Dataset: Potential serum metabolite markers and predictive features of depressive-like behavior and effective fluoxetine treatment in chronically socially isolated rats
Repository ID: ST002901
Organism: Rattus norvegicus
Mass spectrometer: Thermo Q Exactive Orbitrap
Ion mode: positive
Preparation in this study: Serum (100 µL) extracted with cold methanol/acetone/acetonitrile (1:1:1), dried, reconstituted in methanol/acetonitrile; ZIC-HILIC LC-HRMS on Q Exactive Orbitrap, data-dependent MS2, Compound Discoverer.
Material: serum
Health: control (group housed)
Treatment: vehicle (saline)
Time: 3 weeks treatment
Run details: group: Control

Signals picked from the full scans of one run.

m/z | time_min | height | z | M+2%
83.0399 | 1.50 | 5.1e4 | - | -
249.0684 | 1.55 | 1.2e6 | - | -
146.0808 | 1.55 | 8.2e5 | - | -
119.0602 | 1.55 | 7.6e5 | - | -
60.0445 | 1.55 | 7.4e5 | - | -
130.0648 | 1.55 | 7.0e5 | - | -
89.0707 | 1.55 | 6.4e5 | - | -
120.0442 | 1.55 | 5.6e5 | - | -
300.2006 | 1.55 | 5.5e5 | - | -
172.0963 | 1.55 | 4.2e5 | - | -
209.0915 | 1.55 | 3.9e5 | - | -
186.1120 | 1.55 | 3.0e5 | - | -
158.0808 | 1.55 | 3.0e5 | - | -
136.0753 | 1.55 | 2.5e5 | - | -
152.0702 | 1.55 | 2.3e5 | - | -
137.0706 | 1.55 | 2.1e5 | - | -
130.0496 | 1.55 | 1.9e5 | - | -
155.0811 | 1.55 | 1.7e5 | - | -
80.0494 | 1.55 | 1.4e5 | - | -
144.1016 | 1.55 | 1.4e5 | - | -
125.0706 | 1.55 | 1.4e5 | - | -
79.0411 | 1.55 | 1.3e5 | - | -
251.1382 | 1.55 | 1.2e5 | - | -
148.0753 | 1.55 | 1.2e5 | - | -
160.0964 | 1.55 | 1.2e5 | - | -
170.0807 | 1.55 | 1.1e5 | - | -
151.0749 | 1.55 | 9.7e4 | - | -
206.0807 | 1.55 | 4.3e4 | - | -
124.0998 | 1.55 | 3.2e4 | - | -
206.1382 | 1.60 | 1.7e6 | - | -
219.1122 | 1.60 | 1.3e6 | - | -
388.2526 | 1.60 | 1.2e6 | - | -
208.1327 | 1.60 | 6.4e5 | - | -
132.0652 | 1.60 | 4.9e5 | - | -
169.0967 | 1.60 | 2.6e5 | - | -
213.1227 | 1.60 | 2.2e5 | - | -
141.0655 | 1.60 | 2.1e5 | - | -
188.0701 | 1.60 | 1.6e5 | - | -
181.0966 | 1.60 | 1.1e5 | - | -
112.0755 | 1.60 | 8.3e4 | - | -
301.1172 | 1.60 | 7.7e4 | - | -
141.1130 | 1.60 | 3.4e4 | - | -
205.0409 | 1.66 | 1.5e6 | 1 | 29
177.0461 | 1.66 | 1.3e6 | - | -
61.0397 | 1.66 | 7.5e5 | - | -
104.0703 | 1.66 | 5.3e5 | - | -
179.0253 | 1.66 | 3.8e5 | - | -
179.0431 | 1.66 | 3.4e5 | - | -
152.1065 | 1.66 | 3.1e5 | - | -
225.1226 | 1.66 | 2.8e5 | - | -
128.1066 | 1.66 | 2.8e5 | - | -
128.0702 | 1.66 | 2.3e5 | - | -
110.0598 | 1.66 | 2.1e5 | - | -
151.0862 | 1.66 | 1.9e5 | - | -
226.0518 | 1.66 | 1.3e5 | - | -
100.0390 | 1.66 | 3.7e4 | - | -
109.0713 | 1.66 | 3.0e4 | - | -
432.2788 | 1.71 | 1.2e6 | - | -
177.1017 | 1.71 | 8.5e5 | - | -
195.1123 | 1.71 | 4.3e5 | - | -
135.0912 | 1.71 | 2.1e5 | - | -
402.2319 | 1.71 | 1.8e5 | - | -
83.0508 | 1.71 | 1.2e5 | - | -
299.1377 | 1.71 | 1.0e5 | - | -
83.0499 | 1.71 | 4.7e4 | - | -
149.1069 | 1.77 | 7.3e5 | - | -
184.0962 | 1.77 | 5.2e5 | - | -
178.0890 | 1.77 | 3.5e5 | - | -
114.0910 | 1.77 | 3.2e5 | - | -
213.0685 | 1.77 | 3.0e5 | - | -
147.0912 | 1.77 | 1.8e5 | - | -
264.1139 | 1.77 | 1.5e5 | - | -
171.1122 | 1.77 | 1.4e5 | - | -
205.1329 | 1.82 | 1.7e6 | - | -
269.0943 | 1.82 | 6.6e5 | - | -
83.0580 | 1.82 | 4.6e5 | - | -
516.2991 | 1.82 | 2.7e5 | - | -
139.1186 | 1.82 | 6.6e4 | - | -
103.9550 | 1.82 | 4.2e4 | - | -
126.0182 | 1.88 | 1.6e6 | - | -
476.3048 | 1.88 | 1.1e6 | 1 | -
104.1067 | 1.88 | 1.0e6 | 1 | -
84.0572 | 1.88 | 6.8e5 | - | -
60.0445 | 1.88 | 5.9e5 | - | -
207.0451 | 1.88 | 4.1e5 | - | -
243.1007 | 1.88 | 3.9e5 | - | -
207.1485 | 1.88 | 1.8e5 | - | -
209.0421 | 1.88 | 1.2e5 | - | -
390.3351 | 1.88 | 1.0e5 | - | -
112.0502 | 1.88 | 7.5e4 | - | -
368.4234 | 1.88 | 6.0e4 | - | -
130.0648 | 1.93 | 4.5e5 | - | -
224.1013 | 1.93 | 3.4e5 | - | -
127.0498 | 1.93 | 2.6e5 | - | -
199.1070 | 1.93 | 1.9e5 | - | -
168.0470 | 1.93 | 1.1e5 | - | -
165.0461 | 1.99 | 1.6e6 | - | -
126.0910 | 1.99 | 1.1e6 | - | -
408.2036 | 1.99 | 9.9e5 | - | -
468.1695 | 1.99 | 6.5e5 | - | -
179.0580 | 1.99 | 4.0e5 | - | -
342.3353 | 1.99 | 3.9e5 | - | -
125.1070 | 1.99 | 2.9e5 | - | -
560.3262 | 1.99 | 2.5e5 | - | -
368.3511 | 1.99 | 1.1e5 | - | -
139.9975 | 1.99 | 1.1e5 | - | -
171.0799 | 1.99 | 9.6e4 | - | -
168.0101 | 1.99 | 8.2e4 | - | -
221.1098 | 2.04 | 6.7e5 | - | -
223.9950 | 2.04 | 1.6e5 | - | -
284.3302 | 2.04 | 1.2e5 | - | -
103.0532 | 2.04 | 7.7e4 | - | -
184.0332 | 2.04 | 7.6e4 | - | -
83.0402 | 2.04 | 5.7e4 | - | -
140.0258 | 2.09 | 7.3e5 | - | -
207.0665 | 2.09 | 6.2e5 | - | -
520.3312 | 2.09 | 5.6e5 | - | -
128.0815 | 2.09 | 4.4e5 | - | -
178.0414 | 2.09 | 3.9e5 | - | -
226.0628 | 2.09 | 3.1e5 | - | -
164.0737 | 2.09 | 2.0e5 | - | -
114.0102 | 2.09 | 1.8e5 | - | -
101.0375 | 2.09 | 1.8e5 | - | -
167.0385 | 2.09 | 1.7e5 | - | -
89.0376 | 2.09 | 1.6e5 | - | -
226.1031 | 2.09 | 1.4e5 | - | -
77.0375 | 2.09 | 1.1e5 | - | -
226.0579 | 2.09 | 9.6e4 | - | -
83.0803 | 2.09 | 8.8e4 | - | -
151.0611 | 2.15 | 1.7e6 | 1 | -
128.0617 | 2.15 | 1.3e6 | 1 | -
151.0305 | 2.15 | 1.2e6 | 1 | 26
153.0695 | 2.15 | 9.8e5 | - | -
138.9942 | 2.15 | 9.7e5 | - | -
248.0829 | 2.15 | 9.6e5 | 1 | 43
141.0098 | 2.15 | 9.5e5 | 1 | 28
115.0539 | 2.15 | 8.6e5 | 1 | -
129.0695 | 2.15 | 7.6e5 | - | -
474.1778 | 2.15 | 6.7e5 | - | -
154.0773 | 2.15 | 5.8e5 | - | -
447.1584 | 2.15 | 5.6e5 | 1 | 57
225.0747 | 2.15 | 4.5e5 | - | -
168.0803 | 2.15 | 4.4e5 | - | -
144.0930 | 2.15 | 4.1e5 | - | -
143.0852 | 2.15 | 3.9e5 | - | -
172.0878 | 2.15 | 3.7e5 | - | -
170.0807 | 2.15 | 3.6e5 | - | -
142.0229 | 2.15 | 3.6e5 | - | -
116.0614 | 2.15 | 3.5e5 | - | -
209.0435 | 2.15 | 3.1e5 | - | -
221.1281 | 2.15 | 2.9e5 | - | -
140.9912 | 2.15 | 2.8e5 | - | -
219.1736 | 2.15 | 2.4e5 | - | -
182.0362 | 2.15 | 2.3e5 | - | -
144.0565 | 2.15 | 2.2e5 | - | -
137.0144 | 2.15 | 1.7e5 | - | -
138.0095 | 2.15 | 1.5e5 | - | -
143.0725 | 2.15 | 1.5e5 | - | -
127.0072 | 2.15 | 1.3e5 | - | -
91.9500 | 2.15 | 1.1e5 | - | -
149.0145 | 2.15 | 1.1e5 | - | -
180.0384 | 2.15 | 1.0e5 | - | -
223.0751 | 2.15 | 1.0e5 | - | -
132.0553 | 2.15 | 6.9e4 | - | -
67.0538 | 2.15 | 6.2e4 | - | -
75.0218 | 2.15 | 5.2e4 | - | -
224.0981 | 2.20 | 1.0e6 | - | -
207.0677 | 2.20 | 6.6e5 | - | -
83.0575 | 2.20 | 6.5e5 | - | -
227.0777 | 2.20 | 5.3e5 | - | -
130.0774 | 2.20 | 3.0e5 | - | -
152.0258 | 2.20 | 2.9e5 | - | -
689.3890 | 2.20 | 2.6e5 | - | -
127.0533 | 2.20 | 1.4e5 | - | -
130.0729 | 2.20 | 1.4e5 | - | -
170.0959 | 2.20 | 1.0e5 | - | -
142.0648 | 2.20 | 1.0e5 | - | -
226.1184 | 2.20 | 9.6e4 | - | -
83.0531 | 2.20 | 9.2e4 | - | -
98.9993 | 2.20 | 8.3e4 | - | -
91.0531 | 2.20 | 7.5e4 | - | -
63.0222 | 2.20 | 6.6e4 | - | -
156.0805 | 2.20 | 6.2e4 | - | -
224.0470 | 2.25 | 2.1e5 | - | -
154.0227 | 2.25 | 1.0e5 | - | -
564.3577 | 2.31 | 3.7e5 | - | -
141.1019 | 2.31 | 1.0e5 | - | -
134.0807 | 2.36 | 3.0e5 | - | -
83.0690 | 2.36 | 1.0e5 | - | -
63.5223 | 2.36 | 2.8e4 | - | -
168.1015 | 2.36 | 2.4e4 | - | -
104.1067 | 2.42 | 8.2e5 | - | -
74.0962 | 2.42 | 3.9e5 | 1 | -
231.1331 | 2.42 | 1.7e5 | - | -
125.0706 | 2.42 | 1.0e5 | - | -
83.0689 | 2.42 | 1.0e5 | - | -
388.1319 | 2.42 | 6.6e4 | - | -
136.0614 | 2.42 | 6.1e4 | - | -
116.0703 | 2.47 | 1.2e6 | 1 | -
144.9818 | 2.47 | 1.2e6 | - | -
